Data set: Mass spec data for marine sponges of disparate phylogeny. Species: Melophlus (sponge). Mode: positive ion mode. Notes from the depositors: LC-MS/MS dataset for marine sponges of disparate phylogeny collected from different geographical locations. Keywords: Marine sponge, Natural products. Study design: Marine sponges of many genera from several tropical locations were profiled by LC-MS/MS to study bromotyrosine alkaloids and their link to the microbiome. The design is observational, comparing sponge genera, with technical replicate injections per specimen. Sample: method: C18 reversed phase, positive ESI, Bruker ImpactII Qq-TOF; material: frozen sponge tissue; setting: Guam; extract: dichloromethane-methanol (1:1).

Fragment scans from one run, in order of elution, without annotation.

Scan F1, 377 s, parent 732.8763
ions = [(126.055,30),(138.055,12),(144.065,7),(155.081,25),(162.112,65),(168.065,9),(186.076,17),(204.086,100),(205.090,9),(528.194,12)]

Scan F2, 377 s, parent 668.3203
ions = [(126.055,32),(138.055,15),(144.065,7),(168.065,11),(186.076,19),(204.086,100),(205.090,8),(366.140,7),(528.193,8)]

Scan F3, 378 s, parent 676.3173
ions = [(126.055,29),(138.054,15),(144.065,7),(168.065,12),(186.076,19),(204.086,100),(205.089,9),(366.140,7),(528.194,7)]

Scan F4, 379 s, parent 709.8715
ions = [(126.055,27),(138.054,12),(144.065,6),(168.065,10),(172.133,32),(186.075,18),(204.086,100),(205.090,10),(366.140,6),(528.193,13)]

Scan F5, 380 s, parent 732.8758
ions = [(126.055,27),(138.055,12),(144.065,6),(155.081,12),(162.112,22),(168.065,7),(186.075,15),(204.086,100),(205.090,8),(528.193,12)]

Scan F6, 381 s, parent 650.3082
ions = [(126.054,33),(138.054,16),(144.065,7),(168.065,12),(186.075,19),(204.086,100),(205.089,9),(366.139,7),(437.305,5),(528.192,8)]

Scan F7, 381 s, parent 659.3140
ions = [(126.054,33),(138.054,15),(144.065,7),(168.065,11),(186.075,18),(204.086,100),(205.089,9),(366.138,7),(528.192,8)]

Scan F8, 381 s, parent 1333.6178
ions = [(126.054,10),(138.055,7),(168.065,11),(186.076,13),(204.086,100),(205.089,8),(366.140,13),(528.192,23),(624.214,7),(660.236,5)]

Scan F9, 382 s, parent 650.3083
ions = [(126.055,30),(138.055,15),(144.065,7),(168.065,11),(186.076,19),(204.086,100),(205.090,9),(366.140,7),(437.307,4),(528.193,8)]

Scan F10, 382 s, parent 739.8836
ions = [(126.054,24),(138.054,11),(155.081,32),(168.065,8),(176.128,62),(177.131,6),(186.076,14),(204.086,100),(205.090,9),(528.193,11)]

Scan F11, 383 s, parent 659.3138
ions = [(126.055,31),(138.054,16),(144.065,6),(168.065,11),(186.076,18),(204.086,100),(205.089,9),(366.140,7),(528.193,9)]

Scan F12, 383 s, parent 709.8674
ions = [(126.055,25),(138.054,13),(144.065,5),(168.065,10),(172.133,18),(186.076,15),(204.086,100),(205.089,9),(366.140,4),(528.193,10)]

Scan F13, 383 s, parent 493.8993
ions = [(126.055,7),(138.054,9),(144.066,6),(155.081,100),(156.085,7),(204.087,13),(286.077,5)]

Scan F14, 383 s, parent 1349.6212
ions = [(126.054,9),(138.055,7),(168.065,11),(186.076,14),(204.086,100),(205.090,8),(300.108,5),(366.140,14),(528.193,22),(624.214,6)]

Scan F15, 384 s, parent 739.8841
ions = [(126.055,28),(138.055,10),(155.081,38),(168.065,9),(176.128,81),(177.131,7),(186.076,19),(204.086,100),(205.089,10),(528.193,12)]

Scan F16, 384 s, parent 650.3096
ions = [(126.055,33),(138.055,15),(144.065,7),(168.065,11),(186.076,17),(204.086,100),(205.090,9),(366.140,7),(437.307,3),(528.194,9)]

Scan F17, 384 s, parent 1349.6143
ions = [(126.055,9),(138.055,7),(168.065,10),(186.076,14),(204.086,100),(205.089,8),(366.140,14),(528.193,22),(529.197,5),(624.215,6)]

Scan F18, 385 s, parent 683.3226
ions = [(126.055,32),(138.055,16),(144.065,8),(168.065,12),(186.076,21),(204.086,100),(205.089,9),(528.193,8),(680.312,9),(680.814,7)]

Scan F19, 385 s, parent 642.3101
ions = [(126.055,32),(138.055,14),(144.065,7),(168.065,10),(186.076,20),(204.086,100),(205.090,8),(366.140,8),(421.311,4),(528.193,10)]

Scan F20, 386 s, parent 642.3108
ions = [(126.054,39),(138.054,18),(144.065,9),(168.065,14),(186.076,22),(204.086,100),(205.090,8),(366.139,7),(421.310,4),(528.192,9)]

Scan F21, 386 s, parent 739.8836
ions = [(126.054,25),(138.054,10),(155.081,25),(168.065,9),(174.123,16),(176.128,43),(186.076,15),(204.086,100),(205.089,8),(528.192,12)]

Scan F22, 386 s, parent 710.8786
ions = [(126.055,27),(138.054,16),(144.065,6),(168.064,10),(172.133,22),(186.075,19),(204.086,100),(205.089,9),(366.140,5),(528.193,11)]

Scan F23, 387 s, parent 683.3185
ions = [(126.054,30),(138.054,19),(144.065,8),(168.065,12),(186.075,23),(204.086,100),(205.089,9),(528.193,8),(680.310,10),(680.814,8)]

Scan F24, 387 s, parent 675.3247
ions = [(84.044,3),(126.054,34),(138.054,17),(144.065,8),(168.065,13),(186.075,21),(204.086,100),(205.089,9),(366.139,6),(528.192,8)]

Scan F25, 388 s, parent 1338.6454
ions = [(126.054,9),(138.054,7),(168.065,11),(186.075,14),(204.086,100),(205.089,8),(366.139,14),(528.192,24),(624.214,8),(660.235,6)]

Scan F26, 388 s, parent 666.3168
ions = [(126.054,29),(138.054,15),(144.065,7),(168.065,10),(186.075,19),(204.086,100),(205.089,9),(366.139,7),(528.193,9)]

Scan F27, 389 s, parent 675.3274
ions = [(126.054,33),(138.054,16),(144.065,7),(168.065,12),(186.075,20),(204.086,100),(205.089,9),(366.139,7),(528.193,9)]

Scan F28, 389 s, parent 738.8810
ions = [(126.054,25),(138.054,10),(168.065,8),(174.123,73),(175.126,6),(176.128,7),(186.075,16),(204.086,100),(205.089,9),(528.193,12)]

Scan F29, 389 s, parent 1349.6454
ions = [(126.055,7),(168.065,9),(186.075,11),(204.086,100),(205.090,9),(366.139,17),(528.192,38),(529.196,8),(624.214,11),(660.235,6)]

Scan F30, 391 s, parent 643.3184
ions = [(126.054,31),(138.054,16),(144.065,7),(168.065,11),(186.075,19),(204.086,100),(205.089,9),(366.139,6),(528.191,11)]

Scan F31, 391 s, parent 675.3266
ions = [(126.054,31),(138.054,15),(144.064,7),(168.065,11),(186.075,21),(204.086,100),(205.089,8),(366.139,6),(528.191,9),(672.815,6)]

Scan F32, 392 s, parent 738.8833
ions = [(126.054,26),(138.054,11),(168.065,8),(174.123,91),(175.126,9),(176.127,9),(186.075,16),(204.086,100),(205.089,10),(528.191,10)]

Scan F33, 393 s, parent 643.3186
ions = [(126.054,30),(138.054,15),(144.065,7),(168.065,10),(186.076,19),(204.086,100),(205.090,9),(366.140,6),(528.192,11)]

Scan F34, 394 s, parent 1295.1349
ions = [(168.065,8),(186.075,9),(204.086,100),(205.090,7),(366.140,18),(498.182,7),(528.193,39),(529.195,7),(624.214,13),(660.236,9)]

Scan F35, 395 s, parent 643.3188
ions = [(126.055,32),(138.055,14),(144.065,7),(168.065,11),(186.076,19),(204.086,100),(205.090,9),(366.140,6),(528.193,10)]

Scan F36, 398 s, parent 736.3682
ions = [(126.055,25),(138.055,9),(144.065,6),(155.081,76),(168.065,9),(174.123,10),(186.076,15),(204.086,100),(205.090,7),(528.193,11)]

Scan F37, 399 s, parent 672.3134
ions = [(126.055,30),(138.055,19),(144.065,8),(168.065,12),(186.076,21),(204.086,100),(205.089,8),(366.139,5),(528.193,8),(672.312,5)]

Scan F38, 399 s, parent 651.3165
ions = [(84.044,4),(126.054,37),(138.054,17),(144.065,8),(168.065,14),(186.075,21),(204.086,100),(205.089,9),(366.139,7),(528.193,6)]

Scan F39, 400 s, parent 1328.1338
ions = [(168.065,9),(186.075,10),(204.086,100),(205.089,9),(336.129,8),(366.139,18),(528.192,41),(529.196,10),(624.214,13),(660.235,8)]

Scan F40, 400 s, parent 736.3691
ions = [(126.054,25),(138.055,14),(144.064,5),(155.081,57),(168.065,10),(174.123,34),(186.076,15),(204.086,100),(205.089,7),(528.193,14)]

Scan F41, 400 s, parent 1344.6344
ions = [(126.054,7),(168.065,8),(186.075,10),(204.086,100),(205.089,9),(366.139,19),(528.192,42),(529.195,9),(624.214,11),(660.235,7)]

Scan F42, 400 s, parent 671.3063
ions = [(126.054,32),(138.054,15),(144.065,6),(168.065,11),(186.076,19),(204.086,100),(205.089,10),(366.139,6),(528.193,5)]

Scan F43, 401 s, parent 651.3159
ions = [(126.055,31),(138.054,16),(144.065,7),(168.065,12),(186.076,18),(204.086,100),(205.090,8),(366.140,9),(498.182,3),(528.193,8)]

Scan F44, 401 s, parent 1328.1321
ions = [(126.054,7),(168.065,9),(186.076,10),(204.086,100),(205.090,9),(366.139,17),(528.193,42),(529.196,9),(624.214,13),(660.236,8)]

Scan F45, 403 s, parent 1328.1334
ions = [(126.054,7),(168.065,9),(186.076,9),(204.086,100),(205.089,10),(366.140,17),(528.193,40),(529.196,10),(624.214,13),(660.235,8)]

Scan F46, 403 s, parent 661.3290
ions = [(126.054,30),(138.054,15),(144.065,7),(168.065,11),(186.076,20),(204.086,100),(205.089,9),(366.139,7),(528.193,10)]

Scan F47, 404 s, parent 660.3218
ions = [(84.044,3),(126.054,35),(138.054,18),(144.065,7),(168.065,13),(186.075,22),(204.086,100),(205.089,9),(366.139,7),(528.192,9)]

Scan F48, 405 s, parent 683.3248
ions = [(126.054,27),(138.054,14),(144.065,7),(168.065,10),(186.075,21),(204.086,100),(205.089,9),(366.140,6),(528.193,9)]

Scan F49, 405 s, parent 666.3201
ions = [(126.054,31),(138.054,15),(144.065,7),(168.065,10),(186.075,20),(204.086,100),(205.089,9),(366.139,6),(528.192,8)]

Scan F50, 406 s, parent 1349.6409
ions = [(126.054,9),(138.054,6),(168.065,10),(186.076,14),(204.086,100),(205.090,8),(366.139,14),(528.192,21),(624.216,6),(660.235,5)]

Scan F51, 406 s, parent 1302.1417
ions = [(126.054,7),(168.065,8),(186.075,9),(204.086,100),(205.089,9),(366.139,15),(528.192,38),(529.195,8),(624.214,11),(660.235,8)]

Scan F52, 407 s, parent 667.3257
ions = [(126.054,30),(138.054,14),(144.065,7),(168.065,12),(186.076,20),(204.086,100),(205.089,9),(366.140,7),(528.191,9)]

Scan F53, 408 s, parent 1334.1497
ions = [(126.055,7),(168.065,8),(186.076,11),(204.086,100),(205.090,9),(336.130,8),(366.140,16),(528.193,39),(529.196,8),(624.213,12)]

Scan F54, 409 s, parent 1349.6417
ions = [(126.055,10),(138.055,7),(168.065,12),(186.076,14),(204.086,100),(205.089,10),(366.140,14),(528.193,16),(624.215,5),(660.235,5)]

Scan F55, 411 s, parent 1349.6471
ions = [(126.055,8),(138.055,8),(168.065,12),(186.076,15),(204.086,100),(205.090,8),(300.108,6),(366.140,13),(528.194,16),(624.215,5)]

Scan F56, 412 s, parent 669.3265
ions = [(126.055,32),(138.055,15),(144.065,7),(168.065,12),(186.076,19),(204.086,100),(205.090,9),(366.140,6),(528.193,9)]

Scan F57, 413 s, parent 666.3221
ions = [(84.045,3),(126.055,33),(138.054,18),(144.065,8),(168.065,13),(186.075,21),(204.086,100),(205.089,9),(366.140,6),(528.192,10)]

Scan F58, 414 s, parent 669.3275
ions = [(126.055,31),(135.117,3),(138.055,16),(144.065,7),(168.065,12),(186.076,20),(204.086,100),(205.090,9),(366.139,6),(528.192,10)]

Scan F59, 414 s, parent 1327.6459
ions = [(126.055,7),(168.065,8),(186.076,11),(204.086,100),(205.090,11),(336.129,7),(366.139,17),(528.193,37),(529.196,10),(624.214,11)]

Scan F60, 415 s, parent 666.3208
ions = [(126.054,34),(135.116,6),(138.054,17),(144.065,8),(168.065,12),(186.076,21),(204.086,100),(205.090,9),(366.140,6),(528.193,10)]

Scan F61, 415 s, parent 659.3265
ions = [(126.054,29),(138.054,15),(144.065,7),(168.065,11),(186.076,19),(204.086,100),(205.089,9),(366.140,6),(528.193,12)]

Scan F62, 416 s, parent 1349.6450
ions = [(126.054,9),(138.055,7),(168.065,13),(186.076,14),(204.086,100),(205.089,9),(366.140,12),(528.192,21),(529.197,5),(624.214,5)]

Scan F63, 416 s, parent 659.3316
ions = [(126.054,30),(138.054,16),(144.065,7),(168.065,12),(186.075,21),(204.086,100),(205.089,9),(366.140,6),(528.192,13)]

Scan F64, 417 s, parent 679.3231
ions = [(126.054,33),(138.055,15),(144.065,9),(168.065,12),(186.076,22),(204.086,100),(205.090,16),(366.140,6),(528.192,9),(679.324,16)]

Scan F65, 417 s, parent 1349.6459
ions = [(126.054,11),(138.055,6),(168.065,12),(186.076,15),(204.086,100),(205.090,10),(366.140,12),(528.193,20),(624.215,6),(660.235,4)]

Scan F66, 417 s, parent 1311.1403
ions = [(126.054,9),(168.065,8),(186.076,9),(204.086,100),(205.090,11),(366.140,17),(528.193,36),(529.196,9),(624.214,13),(660.234,8)]

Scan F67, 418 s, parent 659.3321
ions = [(84.044,3),(126.055,33),(138.054,17),(144.065,8),(168.065,14),(186.076,21),(204.086,100),(205.090,10),(366.140,6),(528.193,12)]

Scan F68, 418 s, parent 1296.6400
ions = [(186.075,10),(204.086,100),(205.090,10),(336.130,8),(366.139,17),(498.183,7),(528.193,35),(529.195,8),(624.214,13),(660.234,8)]

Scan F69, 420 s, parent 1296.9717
ions = [(126.055,8),(168.065,8),(186.076,9),(204.086,100),(205.089,8),(366.139,15),(528.193,36),(529.197,7),(624.215,12),(660.235,7)]

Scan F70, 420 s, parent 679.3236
ions = [(126.054,30),(138.054,14),(144.065,8),(168.065,10),(186.075,20),(204.086,100),(205.089,11),(366.140,7),(528.193,7),(679.325,13)]

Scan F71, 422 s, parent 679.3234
ions = [(126.055,29),(138.054,18),(144.065,8),(168.065,11),(186.076,21),(204.086,100),(205.089,10),(366.139,8),(528.191,6),(679.324,10)]

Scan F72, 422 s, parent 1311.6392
ions = [(126.054,7),(168.065,9),(186.075,10),(204.086,100),(205.090,9),(366.139,17),(528.193,37),(529.196,8),(624.214,13),(660.234,8)]

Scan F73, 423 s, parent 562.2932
ions = [(126.055,58),(138.055,27),(144.065,12),(144.101,8),(162.112,18),(168.065,20),(186.076,24),(204.086,100),(205.090,9),(366.139,24)]

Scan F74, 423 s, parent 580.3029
ions = [(84.044,4),(126.054,46),(138.054,32),(144.065,11),(168.065,17),(186.076,26),(204.086,100),(205.089,7),(366.139,20),(462.162,5)]

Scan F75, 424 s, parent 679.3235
ions = [(126.055,29),(138.055,14),(144.065,8),(168.065,10),(186.076,20),(204.086,100),(205.089,9),(366.141,7),(528.193,4),(679.323,11)]

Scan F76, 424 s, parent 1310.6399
ions = [(126.054,7),(168.065,7),(186.075,9),(204.086,100),(205.089,8),(366.140,15),(528.193,36),(529.196,8),(624.214,11),(660.236,7)]

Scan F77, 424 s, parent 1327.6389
ions = [(126.054,8),(168.065,8),(186.076,10),(204.086,100),(205.089,12),(336.128,8),(366.139,17),(528.192,37),(529.196,9),(624.213,11)]

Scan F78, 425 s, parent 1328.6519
ions = [(168.065,8),(186.076,9),(204.086,100),(205.089,10),(336.129,8),(366.139,17),(528.193,39),(529.197,10),(624.215,12),(660.236,7)]

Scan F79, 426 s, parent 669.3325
ions = [(126.055,32),(138.055,16),(144.065,7),(145.049,4),(168.065,13),(186.076,19),(204.086,100),(205.089,10),(366.139,7),(528.193,6)]

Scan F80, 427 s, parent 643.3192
ions = [(126.054,28),(138.054,14),(144.065,6),(168.065,10),(186.076,18),(204.086,100),(205.089,8),(336.129,3),(366.139,7),(528.192,12)]

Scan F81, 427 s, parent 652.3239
ions = [(126.054,30),(138.054,14),(144.065,6),(168.065,11),(186.075,17),(204.086,100),(205.089,8),(366.139,7),(423.325,4),(528.192,10)]

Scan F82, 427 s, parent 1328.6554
ions = [(168.065,10),(186.075,9),(204.086,100),(205.089,9),(336.128,7),(366.139,18),(528.192,41),(529.196,10),(624.213,13),(660.235,8)]

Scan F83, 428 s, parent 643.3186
ions = [(126.054,30),(138.054,15),(144.065,6),(168.065,10),(186.076,18),(204.086,100),(205.090,9),(366.140,7),(528.193,11)]

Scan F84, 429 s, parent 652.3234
ions = [(126.054,31),(138.054,16),(144.065,7),(168.065,11),(186.075,18),(204.086,100),(205.089,9),(366.139,7),(423.325,4),(528.193,10)]

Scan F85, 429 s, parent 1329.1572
ions = [(168.065,9),(186.075,10),(204.086,100),(205.090,8),(336.129,7),(366.139,17),(528.193,43),(529.196,10),(624.214,14),(660.235,9)]

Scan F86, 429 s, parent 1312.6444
ions = [(126.054,7),(168.065,9),(186.076,10),(204.086,100),(205.090,9),(366.140,16),(528.193,37),(529.196,8),(624.214,12),(660.235,8)]

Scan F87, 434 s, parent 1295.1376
ions = [(126.054,7),(168.065,9),(186.075,9),(204.086,100),(205.089,7),(366.139,17),(498.181,6),(528.193,36),(624.215,13),(660.234,9)]

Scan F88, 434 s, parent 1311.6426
ions = [(126.054,7),(168.065,8),(186.076,9),(204.086,100),(205.090,10),(366.139,16),(528.192,40),(529.196,9),(624.214,14),(660.236,9)]

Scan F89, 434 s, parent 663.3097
ions = [(126.054,31),(138.054,18),(144.065,9),(168.065,12),(186.075,20),(204.086,100),(205.089,9),(366.140,7),(528.193,9),(663.312,11)]

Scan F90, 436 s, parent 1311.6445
ions = [(126.054,8),(168.065,9),(186.075,10),(204.086,100),(205.089,10),(366.139,17),(528.192,42),(529.196,10),(624.213,15),(660.234,9)]

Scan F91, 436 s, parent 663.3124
ions = [(126.054,37),(138.054,19),(144.065,7),(168.065,12),(186.075,20),(204.086,100),(205.089,11),(366.139,7),(528.192,7),(663.311,10)]

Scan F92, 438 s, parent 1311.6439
ions = [(168.065,8),(186.075,9),(204.086,100),(205.089,10),(336.128,7),(366.139,16),(528.192,40),(529.196,10),(624.213,12),(660.234,9)]

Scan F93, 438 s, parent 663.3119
ions = [(126.054,32),(138.055,16),(144.065,7),(168.065,14),(186.075,21),(204.086,100),(205.090,10),(366.140,5),(528.193,7),(663.312,6)]

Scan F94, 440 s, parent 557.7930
ions = [(126.054,31),(135.116,22),(138.054,44),(168.065,27),(186.076,18),(204.086,100),(325.251,21),(423.325,27),(455.353,21),(555.370,20)]

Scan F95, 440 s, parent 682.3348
ions = [(126.054,29),(138.054,15),(144.065,7),(168.065,10),(186.075,19),(204.086,100),(205.089,8),(366.138,4),(528.192,9)]

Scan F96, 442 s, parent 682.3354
ions = [(126.054,28),(138.054,17),(144.065,8),(168.064,12),(186.076,20),(204.086,100),(205.089,8),(366.138,5),(528.193,9)]

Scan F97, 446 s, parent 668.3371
ions = [(126.054,27),(138.054,14),(144.065,6),(168.065,11),(186.075,18),(204.086,100),(205.089,10),(366.139,8),(473.362,3),(528.191,10)]

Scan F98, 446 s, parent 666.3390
ions = [(126.054,29),(138.054,14),(144.065,6),(168.065,11),(186.075,20),(204.086,100),(205.089,9),(366.139,8),(528.192,10)]

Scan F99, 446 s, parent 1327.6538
ions = [(168.065,8),(186.075,9),(204.086,100),(205.089,9),(336.128,7),(366.139,18),(528.192,44),(529.196,9),(624.213,16),(660.234,10)]

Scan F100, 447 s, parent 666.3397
ions = [(126.054,28),(138.054,13),(144.065,7),(168.065,11),(186.075,19),(204.086,100),(205.089,8),(366.139,8),(528.192,10)]

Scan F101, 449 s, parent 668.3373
ions = [(126.054,30),(138.054,14),(144.065,7),(168.065,13),(186.076,18),(204.086,100),(205.089,10),(366.139,7),(528.192,9)]

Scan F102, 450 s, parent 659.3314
ions = [(126.054,28),(138.055,15),(144.065,7),(168.065,11),(186.075,19),(204.086,100),(205.089,8),(366.139,7),(437.342,3),(528.192,10)]

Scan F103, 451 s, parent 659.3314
ions = [(126.054,31),(138.054,16),(144.065,7),(168.065,12),(186.075,21),(204.086,100),(205.089,8),(366.139,6),(437.341,5),(528.192,12)]

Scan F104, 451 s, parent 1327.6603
ions = [(168.065,9),(186.076,8),(204.086,100),(205.089,10),(336.129,7),(366.139,16),(528.192,40),(529.195,8),(624.213,13),(660.235,8)]

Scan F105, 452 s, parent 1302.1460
ions = [(168.065,8),(186.075,10),(204.086,100),(205.089,9),(336.129,7),(366.139,17),(528.192,40),(529.196,9),(624.214,14),(660.235,11)]

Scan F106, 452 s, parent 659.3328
ions = [(126.055,31),(138.055,16),(144.065,8),(168.065,10),(186.076,20),(204.086,100),(205.089,10),(366.139,7),(437.343,4),(528.193,11)]

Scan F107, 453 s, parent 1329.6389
ions = [(126.055,9),(168.065,8),(186.075,11),(204.086,100),(205.090,8),(366.139,13),(528.193,37),(529.196,8),(624.214,13),(660.235,9)]

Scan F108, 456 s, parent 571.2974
ions = [(84.044,5),(126.055,34),(138.055,22),(144.065,10),(168.065,13),(176.127,6),(186.076,19),(204.086,100),(205.090,9),(366.140,20)]

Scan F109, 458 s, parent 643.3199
ions = [(126.055,27),(138.055,14),(144.065,6),(168.065,10),(186.076,19),(204.086,100),(205.090,9),(366.139,7),(528.193,12),(624.215,3)]

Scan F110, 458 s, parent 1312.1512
ions = [(168.066,9),(186.076,10),(204.086,100),(205.089,10),(336.130,7),(366.140,14),(528.193,40),(529.196,9),(624.215,14),(660.236,7)]

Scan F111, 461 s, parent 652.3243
ions = [(126.054,29),(138.054,14),(144.065,6),(168.065,12),(186.075,17),(204.086,100),(205.089,9),(366.140,8),(498.182,3),(528.193,6)]

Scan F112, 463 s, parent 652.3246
ions = [(126.054,32),(138.054,16),(144.065,7),(168.065,12),(186.075,20),(204.086,100),(205.089,9),(366.140,9),(528.192,6)]

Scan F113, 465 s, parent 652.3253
ions = [(126.054,30),(138.054,15),(144.065,7),(168.065,13),(186.075,20),(204.086,100),(205.089,9),(336.128,4),(366.139,9),(528.191,6)]

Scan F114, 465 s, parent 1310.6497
ions = [(126.054,8),(168.065,7),(186.075,9),(204.086,100),(205.089,11),(366.139,14),(528.192,34),(529.194,9),(624.213,10),(660.234,7)]

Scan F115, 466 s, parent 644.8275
ions = [(126.054,32),(138.054,16),(144.065,7),(168.065,12),(186.075,20),(204.086,100),(205.089,9),(336.128,3),(366.139,6),(528.191,12)]

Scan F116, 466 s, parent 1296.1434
ions = [(126.054,7),(168.065,8),(186.076,9),(204.086,100),(205.089,10),(366.139,15),(528.192,39),(529.195,10),(624.214,14),(660.235,7)]

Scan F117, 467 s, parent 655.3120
ions = [(126.054,32),(138.055,18),(144.065,10),(168.064,18),(186.075,24),(204.086,100),(205.070,16),(205.089,9),(437.340,19),(655.312,37)]

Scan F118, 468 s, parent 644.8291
ions = [(126.054,31),(138.054,15),(144.065,7),(168.065,12),(186.075,20),(204.086,100),(205.089,9),(366.139,7),(425.341,4),(528.192,13)]
